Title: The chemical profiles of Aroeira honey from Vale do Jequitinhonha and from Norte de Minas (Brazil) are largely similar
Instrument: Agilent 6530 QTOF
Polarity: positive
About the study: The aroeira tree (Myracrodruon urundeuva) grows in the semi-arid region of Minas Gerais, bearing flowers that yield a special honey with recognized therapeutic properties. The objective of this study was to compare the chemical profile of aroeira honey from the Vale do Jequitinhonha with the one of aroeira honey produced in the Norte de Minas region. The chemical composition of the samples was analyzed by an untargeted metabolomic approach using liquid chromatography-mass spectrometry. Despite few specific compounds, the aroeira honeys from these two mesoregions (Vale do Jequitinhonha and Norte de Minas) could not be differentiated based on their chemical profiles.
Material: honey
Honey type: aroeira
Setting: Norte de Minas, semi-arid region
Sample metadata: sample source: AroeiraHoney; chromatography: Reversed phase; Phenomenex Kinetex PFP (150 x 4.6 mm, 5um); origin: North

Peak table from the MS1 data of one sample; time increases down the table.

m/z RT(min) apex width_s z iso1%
258.961 10.66 1.4e3 3 - -
302.993 10.66 1.2e3 6 - -
271.088 10.66 9.8e2 6 - -
391.078 10.67 2.8e3 3 - -
269.074 10.67 2.0e3 3 - -
357.098 10.67 1.8e3 5 - -
266.995 10.67 1.7e3 5 - -
265.024 10.67 1.7e3 8 - -
256.967 10.67 1.5e3 4 - -
237.036 10.67 1.5e3 4 - -
401.108 10.68 2.1e3 5 1 41
146.058 10.68 1.8e3 6 - -
216.978 10.68 1.6e3 3 - -
441.802 10.68 1.2e3 5 - -
388.127 10.68 1.2e3 8 - -
349.268 10.68 1.0e3 5 - -
150.090 10.68 1.0e3 3 - -
443.246 10.68 9.9e2 5 - -
356.174 10.70 2.4e3 9 - -
210.123 10.70 2.3e3 9 - -
517.222 10.70 1.6e3 3 - -
227.116 10.70 9.7e2 8 - -
144.172 10.72 2.0e3 46 - -
123.114 10.72 1.6e3 8 - -
303.173 10.72 1.2e3 9 - -
345.179 10.72 9.9e2 8 - -
118.914 10.72 1.8e3 8 - -
313.169 10.72 1.1e3 4 - -
204.978 10.72 1.0e3 10 - -
383.122 10.73 3.0e3 4 1 34
263.087 10.73 2.0e3 4 - -
123.078 10.73 1.7e3 6 - -
114.090 10.73 1.4e3 6 - -
501.190 10.73 1.1e3 13 - -
279.120 10.73 1.0e3 10 - -
207.031 10.74 4.0e3 5 1 14
219.059 10.74 3.4e3 5 - -
135.042 10.74 2.7e3 9 - -
393.296 10.74 2.6e3 96 1 31
135.077 10.74 2.0e3 8 - -
